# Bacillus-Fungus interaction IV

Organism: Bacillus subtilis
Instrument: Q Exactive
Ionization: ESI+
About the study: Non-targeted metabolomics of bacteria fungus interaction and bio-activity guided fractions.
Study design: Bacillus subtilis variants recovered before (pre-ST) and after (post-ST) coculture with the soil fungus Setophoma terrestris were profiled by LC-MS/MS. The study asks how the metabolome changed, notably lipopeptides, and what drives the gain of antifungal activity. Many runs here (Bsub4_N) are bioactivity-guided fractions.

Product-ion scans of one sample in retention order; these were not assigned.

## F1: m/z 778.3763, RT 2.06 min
209.054:2|285.121:3|306.107:44|382.174:10|419.191:100

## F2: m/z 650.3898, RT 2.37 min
79.002:2|83.061:5|86.097:18|91.904:3|98.061:3|126.055:9|180.113:9|181.098:5|183.149:8|195.113:4|207.100:6|208.108:26|209.092:5|211.144:9|212.103:9|215.140:63|226.120:6|276.172:12|294.181:4|312.192:100|312.229:6|321.190:5|322.176:14|339.203:12|425.276:9|568.451:3|632.375:17|650.392:13

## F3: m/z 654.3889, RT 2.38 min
86.097:22|98.060:5|126.055:7|167.119:2|183.114:2|183.149:22|195.114:5|200.140:16|211.144:21|215.139:3|228.135:5|229.155:2|233.150:5|308.197:8|312.192:7|325.189:4|326.208:3|330.203:12|409.247:3|427.256:100|456.253:4

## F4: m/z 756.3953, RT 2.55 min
86.097:9|91.906:4|183.150:6|211.145:7|212.103:14|229.155:28|230.158:9|231.074:4|410.691:4|440.248:6|441.250:9|459.220:5|556.275:9|595.320:8|611.316:5|613.295:10|657.319:27|734.275:5|747.715:5|756.391:100

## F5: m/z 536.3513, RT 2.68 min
86.097:11|98.060:3|126.055:5|169.134:4|183.149:15|195.113:4|211.144:9|213.123:3|215.139:30|229.155:59|308.198:3|326.208:100|328.224:4|536.345:3

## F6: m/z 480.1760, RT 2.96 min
114.095:3|138.053:4|156.080:3|270.040:14|293.042:16|367.094:78|387.849:3|388.752:3|480.178:100

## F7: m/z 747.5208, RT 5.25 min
81.070:4|83.086:3|91.905:3|95.086:5|97.101:2|109.101:3|176.992:5|195.003:100|196.007:20|197.008:14|553.509:10|575.494:4|713.023:2

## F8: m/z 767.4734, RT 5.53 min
81.070:3|83.086:2|95.086:3|109.102:2|124.937:3|176.992:5|198.974:100|216.985:5|287.195:2|315.228:3|423.186:4|451.219:2|475.243:3|497.227:3|524.476:5|551.504:2|552.507:12|767.481:61

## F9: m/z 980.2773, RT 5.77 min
91.057:50|91.903:3|114.074:4|149.045:14|167.056:48|221.084:11|225.043:35|227.023:3|239.071:3|239.095:61|268.979:5|281.053:10|283.031:7|285.010:23|295.103:4|299.062:100|303.020:4|341.017:3|342.998:6|344.975:15|355.070:41|359.029:61|373.080:4|415.038:12|418.994:7|429.090:32|475.009:3|503.108:8

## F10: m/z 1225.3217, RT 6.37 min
91.057:100|93.054:11|114.074:11|167.055:34|169.053:12|225.043:18|227.041:11|239.095:14|285.009:47|286.010:25|287.007:24|288.007:11|299.062:43|300.063:36|301.060:39|302.059:11|355.070:52|356.072:55|357.069:55|358.069:22|359.029:34|360.029:31|361.027:41|362.028:15|371.101:11|429.089:11|430.088:15|431.089:16

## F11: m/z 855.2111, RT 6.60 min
82.987:4|91.057:17|91.907:4|93.054:6|167.055:5|225.023:5|286.010:7|287.009:7|299.063:7|300.063:8|301.060:8|302.061:5|356.070:13|357.069:16|358.065:10|359.068:6|361.026:7|362.027:6|401.663:4|855.207:100

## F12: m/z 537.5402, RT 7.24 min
281.296:30|282.280:100|299.306:25|537.547:7

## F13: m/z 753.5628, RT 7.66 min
81.070:5|91.903:10|131.173:5|190.013:5|198.974:100|216.985:6|255.752:6|326.821:4|483.293:11|511.321:5|667.421:5
